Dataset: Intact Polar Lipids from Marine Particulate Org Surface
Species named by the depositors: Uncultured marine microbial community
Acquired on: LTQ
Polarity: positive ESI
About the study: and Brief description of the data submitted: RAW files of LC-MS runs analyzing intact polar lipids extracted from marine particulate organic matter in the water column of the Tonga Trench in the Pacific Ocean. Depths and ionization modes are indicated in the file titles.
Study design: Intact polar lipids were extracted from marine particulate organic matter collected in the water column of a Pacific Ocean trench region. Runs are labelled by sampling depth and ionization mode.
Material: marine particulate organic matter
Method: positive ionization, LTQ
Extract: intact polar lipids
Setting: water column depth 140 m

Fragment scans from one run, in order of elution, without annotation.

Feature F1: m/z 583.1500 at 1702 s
565.2957   60
564.2905   34
555.2548   25
554.1399   21
551.2087   63
550.1782   74
540.1693   33
539.2427   77
538.1727   100
537.2433   20
524.2941   17
523.3034   16
522.3361   21
507.0735   23
506.1723   25
505.5374   14
491.3856   15
479.3334   15

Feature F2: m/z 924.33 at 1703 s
745.1816   7
727.4337   22
726.6802   3
709.4207   3
687.1864   3
583.3700   100
581.4105   10
565.4082   26
563.4542   3
509.4193   3
491.3717   10
473.2723   3
471.3867   3
335.3253   7
333.2419   3
331.2897   5
309.1943   71
307.2299   7

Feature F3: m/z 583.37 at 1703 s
565.4947   100
564.5078   9
555.5364   6
541.4471   6
509.4492   29
499.2711   6
491.3522   62
473.3553   20
449.3557   5
403.3557   8
351.3286   6
336.9258   7
331.2707   11
311.3787   15
309.1855   59
257.2151   13
255.2415   6
239.2220   6

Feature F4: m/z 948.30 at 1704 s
884.2249   27
819.1229   14
782.1059   17
751.3603   15
750.3899   34
749.3819   33
737.2209   36
727.3165   16
725.6946   19
615.3250   32
607.4745   79
606.3406   67
605.3777   100
588.3878   14
587.3432   22
333.1724   47
332.1959   21
331.1956   90

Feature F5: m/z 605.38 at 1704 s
588.4733   69
587.5620   54
514.4204   38
513.4232   100
495.1191   38
494.2060   46
437.4827   34
395.2100   32
331.3378   52
330.1967   41
329.2750   49
307.2052   41
305.2641   40
257.1571   56
252.9324   56
239.0861   33
194.8393   32
187.0697   46

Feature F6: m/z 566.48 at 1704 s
549.3926   33
548.4029   100
453.3768   6
436.3760   9
435.3265   41
323.3146   3
322.2224   17
209.0734   4

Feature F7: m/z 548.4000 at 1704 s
530.3549   5
452.4224   4
436.3245   19
435.3287   100
434.4580   12
417.3276   4
341.3110   3
340.2257   3
339.2392   6
323.3442   7
322.2619   36
321.2311   6
228.1779   2
226.1633   2
209.1149   12

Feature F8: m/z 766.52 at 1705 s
750.3420   12
749.2560   100
705.2745   4
661.3768   3
623.1997   3
529.0978   2
397.0941   3
353.1712   3
335.1244   4
309.0074   3
291.1993   11
247.2331   2

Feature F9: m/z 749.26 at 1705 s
705.2236   46
661.2760   24
623.0774   23
529.1562   11
513.4380   9
485.2731   17
397.4159   12
361.2883   12
353.0629   20
335.1705   37
323.1345   11
317.1978   17
309.1141   24
299.1268   13
291.1476   100
265.0048   11
247.1553   18
235.1202   17

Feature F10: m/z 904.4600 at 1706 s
888.5168   4
887.3782   100
884.6732   4
722.8217   4
635.2597   7
631.4259   4
563.3487   10
562.4244   15
561.2955   37
545.4800   6
543.3796   9
385.2691   8
341.1097   7
335.2715   4
313.2130   15
309.0540   6
286.1901   7
285.2061   18

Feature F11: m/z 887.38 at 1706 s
869.2175   27
868.2595   21
850.1395   17
843.4674   55
799.2582   27
781.3326   16
755.2953   18
635.3271   100
605.1402   20
534.9820   19
485.0259   18
397.1703   31
395.3077   18
385.2718   62
353.0548   29
341.0311   16
309.1850   28
265.0009   29

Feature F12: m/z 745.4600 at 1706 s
728.4736   14
727.6167   38
726.5389   73
710.6758   16
709.3928   21
692.4739   22
691.1404   87
690.5349   44
685.1598   18
673.3618   41
655.4582   22
645.2486   20
641.6818   33
640.6913   100
603.4048   42
583.4256   15
541.7379   16
536.7869   15

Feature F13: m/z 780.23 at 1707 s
763.4792   33
762.7310   14
761.3725   11
760.6345   4
748.6188   37
747.6744   11
746.4654   14
745.3765   16
736.7289   3
537.3879   4
535.1705   35
519.4999   57
518.6992   4
511.2189   100
437.1809   5
309.2037   31
285.2079   90
235.1777   3

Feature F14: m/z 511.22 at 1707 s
494.4491   2
493.3026   3
475.4460   2
457.4341   4
327.2606   10
298.9951   2
285.1943   100
265.0963   9
229.2108   38
211.0889   33
197.2247   3
190.9429   8
183.2196   2

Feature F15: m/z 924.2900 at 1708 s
744.7631   6
727.3834   14
726.7499   6
725.2126   2
709.5552   3
687.2000   3
686.0265   4
583.3622   100
581.4194   11
565.4116   22
509.3948   3
491.3510   11
471.3390   3
335.2511   10
333.2597   3
331.2823   5
309.2249   67
307.2081   8

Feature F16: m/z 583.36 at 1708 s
565.4397   100
564.5714   6
555.4529   10
513.2967   6
509.4470   26
501.2624   6
491.4543   75
473.4132   27
407.3187   7
353.3088   8
333.3677   6
331.1901   9
311.2870   17
309.2324   61
257.1169   15
255.2059   7
239.1662   8
227.1032   7

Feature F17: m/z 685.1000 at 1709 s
668.1413   32
667.1414   100
658.1345   31
657.1612   58
653.0681   14
641.0865   15
626.1732   30
625.2192   75
624.2796   26
623.2084   58
599.1629   32
598.1265   72
581.1479   23
563.1406   26
544.3841   49
538.2460   18
537.2019   44
429.0302   34

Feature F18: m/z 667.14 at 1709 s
650.1929   3
649.1053   15
624.1607   15
623.2225   39
622.4457   4
621.1293   8
609.1422   33
608.1888   100
606.2379   10
605.1439   30
594.1489   6
593.1826   17
592.4324   3
591.1862   7
547.2461   3
526.5922   9
525.9810   2

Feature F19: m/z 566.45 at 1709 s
549.4131   32
548.3837   100
453.3580   6
436.3863   11
435.3566   44
323.2681   3
322.2706   18
209.1407   3

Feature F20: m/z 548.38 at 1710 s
531.3746   2
530.3188   4
452.4291   4
436.3087   22
435.3242   100
434.5012   14
417.2953   4
341.2238   2
340.2885   4
339.3426   8
323.2344   8
322.2529   36
321.2814   7
228.1933   3
226.2231   3
209.1463   10

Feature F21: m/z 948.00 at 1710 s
883.9210   15
782.3273   19
766.4245   12
750.3763   16
749.3485   29
745.2200   14
737.2176   13
731.3138   11
727.3641   12
719.4483   12
615.2811   24
607.4191   18
606.4089   34
605.3943   100
587.3299   18
333.1862   12
332.1895   11
331.1926   69

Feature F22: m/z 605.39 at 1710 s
588.7805   11
587.3615   100
577.5620   15
531.5318   18
514.3682   18
513.4332   64
511.3611   11
495.3686   14
485.4711   31
419.4807   18
417.4105   29
334.3201   11
331.1588   67
309.3134   19
283.0027   16
241.0805   21
239.2308   29
237.1682   24

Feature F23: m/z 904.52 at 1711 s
888.4495   18
887.3559   100
843.3458   4
635.2786   8
631.4849   4
563.3484   13
562.3951   13
561.2925   24
545.4846   7
543.3815   7
397.2369   4
385.1416   10
353.2325   4
341.1465   5
313.2444   12
309.2283   5
286.2844   8
285.1566   17

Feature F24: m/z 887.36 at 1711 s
868.8419   30
867.8339   18
843.4438   47
833.4385   26
799.3307   59
755.4741   25
711.3310   25
667.5528   19
649.5463   17
635.3084   51
529.0609   23
503.4282   23
485.3528   17
397.1221   19
385.1182   100
353.2828   45
341.0985   61
309.0938   44

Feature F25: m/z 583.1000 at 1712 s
566.2408   30
565.2004   60
564.2661   34
555.3152   27
554.2946   20
552.2092   16
551.1749   51
550.1698   100
539.2659   43
538.2610   84
537.5611   20
524.1391   18
523.2200   17
522.3791   19
521.1734   17
507.2110   27
506.1525   16
479.2633   16

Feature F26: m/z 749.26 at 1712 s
705.3768   36
661.3474   36
623.3545   24
617.3724   14
529.2595   16
485.1942   12
469.0334   10
441.2681   12
397.2506   14
352.9841   14
343.3498   12
335.2055   47
317.3420   17
309.2689   17
299.1503   18
291.2189   100
265.2596   20
247.1666   23

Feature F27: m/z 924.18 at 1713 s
905.3486   4
889.1329   3
745.0273   7
727.5316   15
726.8824   6
725.3178   4
709.3347   3
687.0765   5
686.1038   6
583.3297   100
581.3618   13
565.4319   23
491.3944   12
471.4097   3
335.2477   9
331.2555   5
309.1799   63
307.2150   8

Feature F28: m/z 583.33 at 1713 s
565.5087   100
547.4266   6
509.4873   25
491.3393   68
487.4942   6
473.3234   20
463.4247   6
459.2722   5
445.3886   7
409.3724   5
387.2094   6
331.1201   7
311.3658   9
309.2837   42
308.6668   6
257.1381   10
239.2593   9
213.0741   6

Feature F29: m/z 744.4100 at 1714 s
726.4128   21
725.4482   21
724.6111   10
708.3678   35
707.0683   11
699.3877   13
691.4146   35
690.3656   100
673.4146   20
672.3497   96
655.4138   21
654.3978   27
644.4056   10
641.5607   10
626.3305   9
603.6909   17
589.1344   9
466.2764   12

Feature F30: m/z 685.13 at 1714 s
668.1848   27
667.1693   100
658.1584   21
657.1689   64
653.2253   13
641.1750   19
626.1964   21
625.2103   67
624.3225   23
623.1263   61
599.2552   25
598.1802   68
581.1710   22
563.1614   32
544.3994   47
537.1937   45
429.0366   40
341.0157   16

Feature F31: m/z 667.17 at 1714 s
650.2701   3
649.1614   15
624.2189   17
623.1368   42
621.1436   8
609.1638   30
608.1553   100
606.2114   18
605.1439   38
594.1615   4
593.2259   17
592.5817   4
591.1994   5
526.4429   20

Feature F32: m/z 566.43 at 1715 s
549.4699   32
548.3713   100
454.3690   2
453.3199   6
436.3773   11
435.3240   41
371.0633   2
323.3491   3
322.2438   16
209.2126   4

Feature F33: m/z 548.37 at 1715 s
530.3920   6
452.2383   4
436.3033   18
435.3295   100
434.4317   14
417.3019   4
341.3317   3
340.2721   4
339.2227   7
323.2090   7
322.2083   38
321.2295   6
228.1955   3
226.1536   3
209.1815   12

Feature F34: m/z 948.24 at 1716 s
885.0510   15
883.9869   15
819.1022   15
751.4044   13
750.4308   18
749.4169   39
737.5223   27
731.3730   15
680.5703   15
615.3049   25
607.5112   66
606.5002   56
605.4156   100
589.5176   15
587.4404   15
333.2213   58
332.2733   14
331.2528   71

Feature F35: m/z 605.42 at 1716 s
587.5045   100
532.4179   32
531.4781   31
514.4371   34
513.4282   74
495.4815   38
490.2004   23
485.3185   41
469.2792   33
385.3067   22
332.1846   25
331.2621   89
301.3627   27
291.3615   22
277.2387   37
265.1579   24
257.2239   51
229.2412   28

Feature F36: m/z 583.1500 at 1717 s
569.1754   9
566.1654   9
565.3131   59
564.2386   59
555.0936   23
554.2637   30
552.1857   14
551.1375   44
550.1394   37
547.1136   11
539.3122   30
538.2560   100
537.1938   17
525.1494   10
523.3317   15
522.3336   11
507.5320   9
506.3474   12

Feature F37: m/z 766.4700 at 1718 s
750.2899   24
749.2523   100
705.3199   4
661.2722   4
485.2485   2
441.0540   2
397.1841   2
353.2072   3
335.2086   4
309.1063   3
291.1812   12
265.1120   3

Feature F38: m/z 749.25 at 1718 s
731.3328   13
705.3691   37
661.3269   59
623.2288   23
617.3658   14
573.4661   17
529.1301   17
441.0183   13
397.2085   25
353.1893   14
335.1040   47
323.0331   14
309.1550   16
299.2157   30
291.2383   100
265.1167   14
247.2450   31
221.2119   14

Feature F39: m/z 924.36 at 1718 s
905.1518   6
889.2110   5
745.3803   6
727.3874   20
687.0283   4
686.1427   5
583.5030   100
582.4793   8
581.3437   11
565.5062   23
564.7787   4
491.4490   13
471.2698   4
335.3950   11
333.2456   5
331.1840   5
309.1980   67
307.2776   8

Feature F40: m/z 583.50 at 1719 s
565.4653   100
564.6600   10
547.3329   9
529.4614   6
513.4360   7
509.4476   23
491.4451   80
473.3016   29
373.3300   6
335.1776   10
331.2684   8
311.3118   9
309.2406   54
257.2114   15
239.1241   9
229.1230   8
215.1490   7
213.1503   10

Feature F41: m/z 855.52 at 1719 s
465.3971   100
447.3983   21
373.3362   11
333.2419   11
305.2149   11
279.1132   13
277.1792   15
275.0665   15
263.1673   22
260.9858   11
259.3050   13
257.2085   15
253.2472   20
251.1194   15
249.0376   18
245.0414   20
239.2323   14
235.0406   11

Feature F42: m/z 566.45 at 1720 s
549.4231   31
548.4035   100
453.3870   6
436.3810   9
435.3628   42
371.1074   3
323.2809   3
322.2427   16
209.1350   4

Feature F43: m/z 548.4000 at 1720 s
530.3597   6
452.3597   4
436.3423   21
435.3488   100
434.3326   10
417.2794   4
341.2834   3
340.2970   4
339.2353   7
323.2932   7
322.2515   37
321.2923   5
228.1931   3
226.1779   3
210.1382   3
209.2051   11

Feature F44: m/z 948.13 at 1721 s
928.8503   16
884.1245   14
750.3956   21
749.3618   39
737.2617   19
731.4372   14
719.5671   12
616.4884   11
615.3235   32
607.3638   51
606.3784   43
605.3987   100
589.5743   13
587.4420   16
513.3866   15
333.2794   37
332.2492   12
331.1717   79

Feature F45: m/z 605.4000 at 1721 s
588.5269   21
587.4277   100
531.2540   21
514.4631   17
513.3467   43
495.5215   62
483.3613   20
412.8356   25
333.1904   25
331.1863   54
311.0345   22
293.1449   27
284.0008   18
281.0173   19
257.1359   37
240.0528   17
237.0545   19
185.1096   22

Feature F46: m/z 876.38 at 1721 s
859.4624   100
858.5455   12
857.5881   21
856.6720   11
681.6288   7
679.4297   8
635.4231   7
535.3742   80
534.3867   23
533.3816   21
517.4484   78
516.5681   6
397.1744   6
357.1948   7
311.1766   7
309.2611   23
285.1280   9
283.3013   17

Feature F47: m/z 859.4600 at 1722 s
848.5512   44
842.3788   71
841.2693   36
840.4711   100
815.4195   82
771.3710   26
683.3655   18
635.3535   58
463.1949   19
459.4982   20
441.4715   31
401.0563   44
397.1884   52
357.1040   83
313.2515   81
312.3882   38
309.2573   19
269.1943   21

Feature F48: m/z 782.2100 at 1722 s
765.3403   9
764.3696   9
763.2798   23
750.6069   19
749.5153   14
748.5266   34
641.3849   9
537.2459   20
535.1784   13
521.4490   30
520.4677   10
519.4166   22
512.2335   17
511.2364   100
311.3059   22
309.1984   13
286.3084   9
285.2172   79

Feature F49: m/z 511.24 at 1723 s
494.1756   3
493.3404   5
475.2251   5
328.2257   4
327.2509   10
286.1902   11
285.2527   100
264.9277   18
230.1741   6
229.0817   44
212.0638   4
211.0801   51
209.0477   2
191.0036   7

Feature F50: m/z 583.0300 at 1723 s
568.1670   20
566.9774   31
565.2759   97
564.2673   48
563.6071   42
555.1558   29
554.2595   31
551.2199   63
550.0626   100
547.0828   18
540.3919   20
539.2986   68
538.3008   94
537.6315   45
536.3764   18
524.2103   19
523.2318   38
506.2706   24

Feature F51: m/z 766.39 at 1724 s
750.4197   15
749.2437   100
705.2784   4
661.2496   3
623.3156   4
441.2506   2
353.1501   2
335.1789   4
309.1368   3
291.2089   12

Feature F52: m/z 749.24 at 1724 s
730.5316   13
712.2709   12
705.3126   34
661.2546   24
623.3230   32
617.3019   14
353.1064   18
343.1138   14
335.0821   41
323.3362   13
319.2266   13
309.0124   21
299.1392   15
291.2162   100
289.2664   11
279.0930   21
265.1492   19
247.2718   37

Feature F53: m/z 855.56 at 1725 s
465.3863   100
447.2872   31
429.3527   11
391.3578   11
389.4477   18
345.2795   12
333.2589   22
317.1682   13
301.1680   11
297.0690   15
293.1136   14
291.1843   14
275.1523   17
265.3084   12
260.9669   13
241.1867   11
239.0510   15
235.2297   13

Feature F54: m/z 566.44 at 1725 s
549.3773   33
548.4173   100
453.3480   6
436.3722   10
435.3131   41
371.0577   4
323.2731   3
322.2325   17
209.1452   4

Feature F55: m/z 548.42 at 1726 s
530.3415   5
452.3536   4
436.2827   21
435.3036   100
434.5091   13
417.3845   4
341.3016   3
340.3304   3
339.2883   6
323.3044   8
322.2477   34
228.2439   2
226.2426   3
210.2018   3
209.1013   10

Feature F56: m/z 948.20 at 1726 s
883.9592   12
819.1097   16
766.8143   13
750.3631   20
749.3593   30
745.2883   12
737.3539   13
727.2151   13
615.3002   14
607.5421   60
606.5228   47
605.4072   100
589.3353   15
587.4282   21
515.4973   14
333.2183   44
332.2769   15
331.1968   81

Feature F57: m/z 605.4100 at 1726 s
588.6712   16
587.4019   100
563.2996   14
521.5026   23
513.4045   53
415.2217   15
387.4359   13
350.2986   19
333.0622   28
331.2764   34
320.3077   14
293.2591   14
279.2319   13
257.2464   30
239.1461   27
213.2323   15
211.0077   13
197.1187   25

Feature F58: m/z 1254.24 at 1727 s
1237.3002   9
1236.5586   12
1235.5549   5
1234.4904   10
1220.4247   9
1209.7937   6
1195.4821   5
1079.5479   6
734.3973   6
675.0263   5
674.2137   7
563.1295   33
562.2308   6
529.3695   8
512.7861   23
495.5090   85
401.3459   100
383.3270   19

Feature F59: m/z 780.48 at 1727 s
763.2995   24
762.4727   11
761.3922   14
749.4774   22
748.4565   76
747.5261   88
746.7918   5
745.4299   14
639.3458   42
607.4026   7
537.4613   5
535.2525   33
519.4183   50
511.2523   100
499.3343   5
309.2328   29
303.1255   6
285.2027   91

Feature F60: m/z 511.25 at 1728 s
492.9980   5
475.2739   5
437.2549   6
419.3782   2
369.3046   4
327.2063   20
285.2029   100
264.9057   11
229.1753   42
226.7676   3
211.0683   41
209.0137   5
192.8890   2
190.8987   11
183.2053   3
